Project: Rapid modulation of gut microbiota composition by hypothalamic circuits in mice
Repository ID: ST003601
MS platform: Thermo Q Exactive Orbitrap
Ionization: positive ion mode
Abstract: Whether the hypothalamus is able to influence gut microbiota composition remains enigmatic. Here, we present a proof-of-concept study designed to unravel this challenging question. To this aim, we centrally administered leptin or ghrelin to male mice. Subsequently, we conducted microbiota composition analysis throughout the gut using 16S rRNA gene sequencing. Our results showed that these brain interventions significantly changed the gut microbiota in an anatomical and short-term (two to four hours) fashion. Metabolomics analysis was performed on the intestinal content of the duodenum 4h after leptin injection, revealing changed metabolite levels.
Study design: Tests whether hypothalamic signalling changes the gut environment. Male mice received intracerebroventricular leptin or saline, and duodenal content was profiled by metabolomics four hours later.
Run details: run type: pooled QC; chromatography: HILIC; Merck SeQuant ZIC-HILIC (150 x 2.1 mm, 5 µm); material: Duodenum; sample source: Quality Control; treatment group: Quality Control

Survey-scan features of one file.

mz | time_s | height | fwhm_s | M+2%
86.0963 | 463 | 7.5e5 | 16 | -
116.0706 | 463 | 7.2e5 | 75 | -
73.0761 | 463 | 6.2e5 | 13 | -
88.0392 | 463 | 5.5e5 | 42 | -
304.2114 | 463 | 4.9e5 | 13 | -
415.2911 | 463 | 4.2e5 | 19 | -
376.2225 | 463 | 3.8e5 | 16 | -
194.0481 | 463 | 3.2e5 | 10 | -
304.1023 | 463 | 3.1e5 | 16 | -
768.5526 | 463 | 2.1e5 | 13 | -
439.2904 | 463 | 1.5e5 | 19 | -
106.0525 | 463 | 1.1e5 | 26 | -
123.0854 | 463 | 8.8e4 | 68 | -
124.0869 | 463 | 8.5e4 | 68 | -
110.0600 | 463 | 7.8e4 | 29 | -
226.0119 | 463 | 7.1e4 | 49 | -
183.9886 | 463 | 6.8e4 | 75 | -
158.1176 | 463 | 6.6e4 | 32 | -
113.0709 | 463 | 6.5e4 | 65 | -
109.5216 | 463 | 6.4e4 | 71 | -
126.0661 | 463 | 5.8e4 | 65 | -
134.0712 | 463 | 5.2e4 | 29 | -
125.1073 | 463 | 4.8e4 | 78 | -
178.0610 | 463 | 4.4e4 | 45 | -
130.1226 | 467 | 6.9e5 | 13 | -
188.1280 | 467 | 4.0e5 | 16 | -
72.0808 | 467 | 3.5e5 | 39 | -
508.3398 | 467 | 1.9e5 | 10 | -
348.1947 | 467 | 1.5e5 | 16 | -
60.0810 | 467 | 1.5e5 | 58 | -
103.9551 | 467 | 1.4e5 | 75 | -
210.0915 | 467 | 1.4e5 | 65 | -
350.2069 | 467 | 1.4e5 | 23 | -
211.1399 | 467 | 9.2e4 | 13 | -
124.0757 | 467 | 7.9e4 | 71 | -
219.1363 | 467 | 7.2e4 | 13 | -
105.9534 | 467 | 7.2e4 | 61 | -
132.0768 | 467 | 6.8e4 | 36 | -
459.3167 | 467 | 6.3e4 | 13 | -
232.1675 | 467 | 6.1e4 | 16 | -
223.9880 | 467 | 3.9e4 | 32 | -
357.3551 | 467 | 3.7e4 | 42 | -
228.0073 | 467 | 3.2e4 | 26 | -
114.0549 | 467 | 3.1e4 | 19 | -
144.1019 | 470 | 5.7e5 | 13 | -
297.1262 | 470 | 4.4e5 | 10 | -
222.0971 | 470 | 4.2e5 | 13 | -
194.0658 | 470 | 3.3e5 | 13 | -
413.2752 | 470 | 3.0e5 | 13 | -
177.0393 | 470 | 2.8e5 | 13 | -
204.0865 | 470 | 2.5e5 | 16 | -
204.1230 | 470 | 2.5e5 | 23 | -
122.0270 | 470 | 2.2e5 | 26 | -
313.0111 | 470 | 2.0e5 | 13 | -
371.3263 | 470 | 1.7e5 | 19 | -
70.0647 | 470 | 1.4e5 | 19 | -
447.2618 | 470 | 1.2e5 | 19 | -
376.3205 | 470 | 8.8e4 | 85 | -
138.0550 | 470 | 8.3e4 | 26 | -
159.1240 | 470 | 7.0e4 | 68 | -
459.2634 | 470 | 6.1e4 | 23 | -
162.0760 | 470 | 5.9e4 | 26 | -
80.0369 | 470 | 5.7e4 | 111 | -
143.0815 | 470 | 5.5e4 | 74 | -
126.0341 | 470 | 5.4e4 | 16 | -
130.0975 | 470 | 4.3e4 | 32 | -
127.0502 | 470 | 4.1e4 | 97 | -
154.0974 | 470 | 3.7e4 | 68 | -
206.0446 | 473 | 6.1e5 | 13 | -
141.1134 | 473 | 5.8e5 | 58 | -
343.2950 | 473 | 5.2e5 | 16 | -
435.2596 | 473 | 5.1e5 | 10 | -
233.1493 | 473 | 4.7e5 | 10 | -
394.1790 | 473 | 2.4e5 | 10 | -
160.1858 | 473 | 2.4e5 | 10 | -
70.0652 | 473 | 2.1e5 | 33 | -
268.1036 | 473 | 1.6e5 | 23 | -
102.1277 | 473 | 1.6e5 | 42 | -
224.0115 | 473 | 1.6e5 | 85 | -
184.9855 | 473 | 1.6e5 | 49 | -
152.0567 | 473 | 1.5e5 | 16 | -
197.0007 | 473 | 1.5e5 | 46 | -
274.1757 | 473 | 9.3e4 | 13 | -
141.1022 | 473 | 8.3e4 | 33 | -
115.0865 | 473 | 8.1e4 | 46 | -
172.9562 | 473 | 7.7e4 | 23 | -
110.5216 | 473 | 7.2e4 | 19 | -
167.0895 | 473 | 5.5e4 | 58 | -
136.0756 | 473 | 5.5e4 | 39 | -
137.0710 | 473 | 4.7e4 | 26 | -
117.0739 | 473 | 4.2e4 | 65 | -
146.0812 | 473 | 3.7e4 | 32 | -
117.1022 | 473 | 3.3e4 | 58 | -
110.0200 | 476 | 8.4e5 | 75 | -
314.2068 | 476 | 8.0e5 | 10 | -
64.0160 | 476 | 7.6e5 | 19 | -
196.0967 | 476 | 6.5e5 | 10 | -
105.0423 | 476 | 6.5e5 | 23 | -
79.0291 | 476 | 5.9e5 | 91 | -
146.1175 | 476 | 4.5e5 | 13 | -
401.2755 | 476 | 2.9e5 | 13 | -
120.0807 | 476 | 2.8e5 | 13 | -
79.9898 | 476 | 2.4e5 | 46 | -
194.1175 | 476 | 1.6e5 | 68 | -
101.0596 | 476 | 1.2e5 | 13 | -
62.0603 | 476 | 1.0e5 | 68 | -
131.5334 | 476 | 9.9e4 | 78 | -
145.1083 | 476 | 9.6e4 | 32 | -
111.0553 | 476 | 8.7e4 | 75 | -
445.3012 | 476 | 8.3e4 | 13 | -
213.9828 | 476 | 7.9e4 | 29 | -
117.0658 | 476 | 5.7e4 | 65 | -
109.0223 | 476 | 5.7e4 | 13 | -
97.0760 | 476 | 5.6e4 | 65 | -
116.0818 | 476 | 5.6e4 | 32 | -
112.0178 | 476 | 5.3e4 | 23 | -
408.3102 | 476 | 4.6e4 | 75 | -
75.0553 | 476 | 4.5e4 | 48 | -
141.0658 | 476 | 4.3e4 | 49 | -
128.1433 | 476 | 4.2e4 | 75 | -
61.0399 | 480 | 8.7e5 | 17 | -
316.1750 | 480 | 4.6e5 | 10 | -
160.1887 | 480 | 2.4e5 | 10 | -
128.0818 | 480 | 2.3e5 | 13 | -
138.0913 | 480 | 1.8e5 | 58 | -
69.0448 | 480 | 1.3e5 | 65 | -
127.0866 | 480 | 1.0e5 | 75 | -
154.9900 | 480 | 9.0e4 | 16 | -
155.0814 | 480 | 7.4e4 | 42 | -
109.0760 | 480 | 6.8e4 | 16 | -
178.1225 | 480 | 6.2e4 | 39 | -
132.5312 | 480 | 5.1e4 | 81 | -
112.0757 | 480 | 4.8e4 | 65 | -
68.0496 | 480 | 4.5e4 | 91 | -
144.1383 | 480 | 3.4e4 | 39 | -
97.0634 | 483 | 3.5e4 | 52 | -
796.5840 | 486 | 7.3e5 | 10 | -
304.1752 | 486 | 5.3e5 | 13 | -
83.0400 | 486 | 4.8e5 | 49 | -
838.6296 | 486 | 3.9e5 | 13 | -
104.0705 | 486 | 2.9e5 | 81 | -
202.1801 | 486 | 2.4e5 | 10 | -
131.0815 | 486 | 3.8e4 | 30 | -
768.5874 | 490 | 8.4e5 | 14 | -
87.1746 | 490 | 5.4e5 | 10 | -
768.5526 | 490 | 2.4e5 | 13 | -
796.6190 | 490 | 2.3e5 | 14 | -
815.6319 | 490 | 1.8e5 | 13 | -
336.1913 | 490 | 1.5e5 | 10 | -
83.0726 | 490 | 6.4e4 | 26 | -
800.6146 | 493 | 5.7e5 | 13 | -
387.2597 | 493 | 3.6e5 | 13 | -
184.0722 | 493 | 1.1e5 | 20 | -
184.0646 | 493 | 9.9e4 | 17 | -
732.5527 | 496 | 8.8e5 | 10 | -
60.0809 | 496 | 7.9e5 | 13 | -
217.1545 | 496 | 4.0e5 | 13 | -
84.2826 | 500 | 7.5e5 | 10 | -
399.2597 | 500 | 6.1e5 | 16 | -
744.5894 | 500 | 4.3e5 | 10 | -
156.1382 | 503 | 5.3e5 | 19 | -
530.2965 | 503 | 5.0e5 | 23 | -
326.2069 | 503 | 4.0e5 | 26 | -
88.0755 | 503 | 3.9e5 | 13 | -
76.0757 | 503 | 3.7e5 | 16 | -
526.3136 | 503 | 2.8e5 | 20 | -
334.1787 | 503 | 2.8e5 | 10 | -
374.2285 | 503 | 2.7e5 | 19 | -
431.2856 | 503 | 1.3e5 | 17 | -
85.0606 | 503 | 9.7e4 | 17 | -
82.0525 | 506 | 1.0e5 | 20 | -
332.2186 | 509 | 8.4e5 | 13 | -
181.9885 | 509 | 9.8e4 | 42 | -
288.1915 | 516 | 9.4e5 | 13 | -
263.1389 | 516 | 8.3e5 | 13 | -
240.1017 | 516 | 7.1e5 | 16 | -
104.1171 | 516 | 5.8e5 | 16 | -
104.0938 | 516 | 5.5e5 | 26 | -
429.2705 | 516 | 4.0e5 | 19 | -
240.1087 | 516 | 3.9e5 | 10 | -
104.1238 | 516 | 3.3e5 | 13 | -
320.1634 | 516 | 1.6e5 | 16 | -
205.1203 | 516 | 1.4e5 | 19 | -
82.0481 | 519 | 9.0e5 | 55 | -
134.0811 | 519 | 6.3e5 | 16 | -
555.3096 | 519 | 6.3e5 | 13 | -
276.1801 | 519 | 6.1e5 | 10 | -
813.6837 | 519 | 5.7e5 | 10 | -
112.0506 | 519 | 2.9e5 | 10 | -
385.2439 | 519 | 2.6e5 | 10 | -
79.9897 | 519 | 2.1e5 | 39 | -
360.2122 | 519 | 1.5e5 | 23 | -
142.1226 | 522 | 8.0e5 | 42 | -
470.2971 | 522 | 5.6e5 | 13 | -
126.0661 | 522 | 2.9e5 | 19 | -
88.1120 | 522 | 1.9e5 | 19 | -
73.0761 | 522 | 1.6e5 | 16 | -
759.6345 | 522 | 1.5e5 | 16 | -
111.0551 | 522 | 1.4e5 | 19 | -
127.0866 | 522 | 1.4e5 | 19 | -
224.0113 | 522 | 1.3e5 | 13 | -
444.2810 | 522 | 8.3e4 | 16 | -
787.6638 | 522 | 7.7e4 | 16 | -
237.0866 | 525 | 6.3e5 | 10 | -
389.2389 | 525 | 3.9e5 | 10 | -
173.1285 | 525 | 2.7e5 | 23 | -
717.5892 | 525 | 2.0e5 | 10 | -
130.1087 | 529 | 7.7e5 | 23 | -
161.0919 | 529 | 7.4e5 | 10 | -
701.5590 | 529 | 6.3e5 | 10 | -
721.5846 | 529 | 5.2e5 | 10 | -
150.0773 | 529 | 4.6e5 | 13 | -
403.2545 | 529 | 4.6e5 | 13 | -
146.1111 | 529 | 3.7e5 | 13 | -
302.1494 | 529 | 3.6e5 | 13 | -
146.1227 | 529 | 3.1e5 | 10 | -
300.1914 | 529 | 3.1e5 | 16 | -
274.1758 | 529 | 2.9e5 | 10 | -
137.1126 | 529 | 2.7e5 | 19 | -
184.0644 | 529 | 1.3e5 | 13 | -
360.2316 | 529 | 6.3e4 | 16 | -
85.0606 | 529 | 5.0e4 | 62 | -
67.0418 | 532 | 5.5e5 | 69 | -
247.1108 | 532 | 5.3e5 | 10 | -
276.1438 | 532 | 4.4e5 | 16 | -
144.0807 | 532 | 3.8e5 | 19 | -
147.1146 | 532 | 2.4e5 | 13 | -
69.0448 | 532 | 2.4e5 | 19 | -
184.0725 | 532 | 2.0e5 | 33 | -
415.2544 | 532 | 1.6e5 | 13 | -
128.1070 | 532 | 1.4e5 | 19 | -
179.0637 | 532 | 1.0e5 | 23 | -
96.0573 | 532 | 7.5e4 | 16 | -
359.1032 | 532 | 6.4e4 | 39 | -
83.0777 | 532 | 6.1e4 | 23 | -
75.0553 | 532 | 5.5e4 | 20 | -
416.2497 | 535 | 6.9e5 | 10 | -
480.3444 | 535 | 5.9e5 | 10 | -
182.0481 | 535 | 4.6e5 | 20 | -
83.0404 | 535 | 3.2e5 | 23 | -
160.0970 | 535 | 1.2e5 | 26 | -
213.9827 | 535 | 1.0e5 | 26 | -
112.0756 | 535 | 7.9e4 | 26 | -
60.0575 | 542 | 5.3e5 | 10 | -
630.3083 | 542 | 4.1e5 | 10 | -
346.1966 | 542 | 9.1e4 | 13 | -
510.3552 | 545 | 8.6e5 | 13 | -
134.1175 | 545 | 3.8e5 | 13 | -
83.0803 | 545 | 3.2e5 | 23 | -
173.1284 | 545 | 1.3e5 | 10 | -
482.3241 | 548 | 9.7e5 | 16 | -
223.1075 | 548 | 8.4e5 | 13 | -
312.1914 | 548 | 6.2e5 | 13 | -
233.1347 | 548 | 3.6e5 | 13 | -
433.2657 | 548 | 1.9e5 | 16 | -
113.0708 | 548 | 1.7e5 | 13 | -
659.3405 | 548 | 1.4e5 | 13 | -
431.2493 | 548 | 8.4e4 | 19 | -
102.1277 | 548 | 7.7e4 | 81 | -
80.0369 | 548 | 6.0e4 | 81 | -
130.5334 | 548 | 3.9e4 | 36 | -
172.0966 | 552 | 9.0e5 | 13 | -
157.0714 | 552 | 7.1e5 | 13 | -
104.0528 | 552 | 6.6e5 | 13 | -
67.0418 | 552 | 5.0e5 | 26 | -
154.0974 | 552 | 4.4e5 | 13 | -
107.0654 | 552 | 4.1e5 | 13 | -
102.0550 | 552 | 3.9e5 | 19 | -
350.1738 | 552 | 3.9e5 | 10 | -
130.1087 | 552 | 3.0e5 | 36 | -
157.0785 | 552 | 2.9e5 | 13 | -
151.0554 | 552 | 2.4e5 | 13 | -
130.0499 | 552 | 2.2e5 | 13 | -
371.2285 | 552 | 2.0e5 | 19 | -
168.0655 | 552 | 1.7e5 | 13 | -
430.2655 | 552 | 1.5e5 | 23 | -
560.3078 | 552 | 1.2e5 | 13 | -
320.2064 | 552 | 1.2e5 | 10 | -
168.1230 | 552 | 7.7e4 | 58 | -
506.3609 | 552 | 7.4e4 | 13 | -
75.0998 | 552 | 6.6e4 | 49 | -
84.0443 | 552 | 5.7e4 | 74 | -
117.0658 | 552 | 4.1e4 | 48 | -
274.1758 | 555 | 8.4e5 | 16 | -
286.1757 | 555 | 6.4e5 | 16 | -
250.1282 | 555 | 3.2e5 | 16 | -
486.2919 | 555 | 2.8e5 | 13 | -
533.3248 | 555 | 2.4e5 | 16 | -
373.2443 | 555 | 2.2e5 | 16 | -
143.0814 | 555 | 1.7e5 | 39 | -
344.1635 | 555 | 1.7e5 | 16 | -
489.2705 | 555 | 1.6e5 | 13 | -
81.0471 | 555 | 1.5e5 | 58 | -
127.0726 | 555 | 1.5e5 | 13 | -
256.1420 | 555 | 1.3e5 | 19 | -
502.2864 | 555 | 1.1e5 | 10 | -
176.1280 | 555 | 1.0e5 | 26 | -
358.1967 | 555 | 1.0e5 | 13 | -
130.0974 | 555 | 7.8e4 | 16 | -
158.0964 | 555 | 5.6e4 | 62 | -
393.2119 | 555 | 5.4e4 | 23 | -
421.2105 | 555 | 5.2e4 | 19 | -
145.1075 | 555 | 4.1e4 | 23 | -
116.0706 | 558 | 7.1e5 | 26 | -
147.0764 | 558 | 3.8e5 | 13 | -
131.0815 | 558 | 3.7e5 | 19 | -
198.0971 | 558 | 2.7e5 | 10 | -
132.1130 | 558 | 2.6e5 | 10 | -
297.1442 | 558 | 2.2e5 | 23 | -
352.1860 | 558 | 1.4e5 | 26 | -
172.9563 | 558 | 1.2e5 | 35 | -
444.2813 | 558 | 8.0e4 | 13 | -
508.2756 | 558 | 7.8e4 | 29 | -
226.1184 | 558 | 7.4e4 | 13 | -
334.1855 | 561 | 8.8e5 | 16 | -
281.1492 | 561 | 6.4e5 | 10 | -
88.0757 | 561 | 5.3e5 | 23 | -
318.1479 | 561 | 2.7e5 | 13 | -
243.1336 | 561 | 2.0e5 | 10 | -
155.1291 | 561 | 3.4e4 | 29 | -
217.1545 | 564 | 9.8e5 | 13 | -
83.0579 | 564 | 6.4e5 | 45 | -
304.1862 | 564 | 6.0e5 | 19 | -
477.2815 | 564 | 2.5e5 | 16 | -
184.0967 | 564 | 2.0e5 | 10 | -
330.2018 | 564 | 1.9e5 | 35 | -
115.0866 | 564 | 1.4e5 | 45 | -
407.2284 | 564 | 1.4e5 | 19 | -
401.2389 | 564 | 1.4e5 | 42 | -
187.1076 | 564 | 1.3e5 | 52 | -
363.1691 | 564 | 1.3e5 | 23 | -
224.0115 | 564 | 1.2e5 | 77 | -
99.0553 | 564 | 7.5e4 | 13 | -
173.0921 | 564 | 7.2e4 | 36 | -
247.1109 | 564 | 7.0e4 | 19 | -
96.0573 | 564 | 6.8e4 | 42 | -
81.0488 | 564 | 5.6e4 | 26 | -
100.0392 | 564 | 5.6e4 | 68 | -
96.0443 | 564 | 5.4e4 | 26 | -
152.0496 | 564 | 5.1e4 | 36 | -
165.1021 | 564 | 3.4e4 | 23 | -
202.1185 | 568 | 6.0e5 | 29 | -
87.0440 | 568 | 4.9e5 | 13 | -
271.1396 | 568 | 4.2e5 | 13 | -
423.2596 | 568 | 2.2e5 | 29 | -
397.2440 | 568 | 1.7e5 | 23 | -
111.0553 | 568 | 1.3e5 | 48 | -
140.0817 | 568 | 1.1e5 | 29 | -
138.0670 | 568 | 7.3e4 | 35 | -
234.1484 | 568 | 6.9e4 | 39 | -
126.0341 | 568 | 6.0e4 | 19 | -
120.0655 | 571 | 9.0e5 | 13 | -
215.1388 | 571 | 5.0e5 | 29 | -
377.1846 | 571 | 5.0e5 | 10 | -
128.0818 | 571 | 3.6e5 | 16 | -
116.0931 | 571 | 2.9e5 | 16 | -
130.0611 | 571 | 2.5e5 | 45 | -
62.0602 | 571 | 2.4e5 | 29 | -
373.2444 | 571 | 2.0e5 | 10 | -
417.2339 | 571 | 1.6e5 | 16 | -
190.1073 | 571 | 9.4e4 | 29 | -
123.0854 | 571 | 9.2e4 | 52 | -
129.0657 | 571 | 8.0e4 | 75 | -
346.1969 | 571 | 7.9e4 | 19 | -
285.1009 | 571 | 7.6e4 | 16 | -
115.0947 | 571 | 7.5e4 | 42 | -
174.1124 | 571 | 7.1e4 | 42 | -
178.1226 | 571 | 6.0e4 | 52 | -
256.1752 | 571 | 5.8e4 | 52 | -
155.1178 | 571 | 5.7e4 | 36 | -
112.0868 | 571 | 4.7e4 | 23 | -
75.0555 | 571 | 4.7e4 | 23 | -
92.1102 | 574 | 7.7e5 | 19 | -
295.1284 | 574 | 5.4e5 | 13 | -
144.0654 | 574 | 5.1e5 | 13 | -
136.0968 | 574 | 3.9e5 | 13 | -
456.2809 | 574 | 3.4e5 | 13 | -
357.2127 | 574 | 2.4e5 | 42 | -
134.1060 | 574 | 2.3e5 | 36 | -
133.0989 | 574 | 1.9e5 | 36 | -
117.1022 | 574 | 1.7e5 | 16 | -
128.1070 | 574 | 1.6e5 | 52 | -
106.0524 | 574 | 1.2e5 | 45 | -
543.3127 | 574 | 1.2e5 | 13 | -
195.1226 | 574 | 1.2e5 | 109 | -
300.2006 | 574 | 1.1e5 | 55 | -
460.2760 | 574 | 1.1e5 | 42 | -
88.0506 | 574 | 1.0e5 | 23 | -
447.2236 | 574 | 9.6e4 | 26 | -
125.0708 | 574 | 9.4e4 | 55 | -
391.1983 | 574 | 9.3e4 | 16 | -
134.1085 | 574 | 9.2e4 | 32 | -
476.3056 | 574 | 8.5e4 | 52 | -
124.0758 | 574 | 7.5e4 | 49 | -
97.0396 | 574 | 6.0e4 | 55 | -
223.9881 | 574 | 5.6e4 | 36 | -
80.0325 | 574 | 4.0e4 | 36 | -
74.0601 | 577 | 6.7e5 | 36 | -
67.0418 | 577 | 5.2e5 | 23 | -
387.2232 | 577 | 4.8e5 | 16 | -
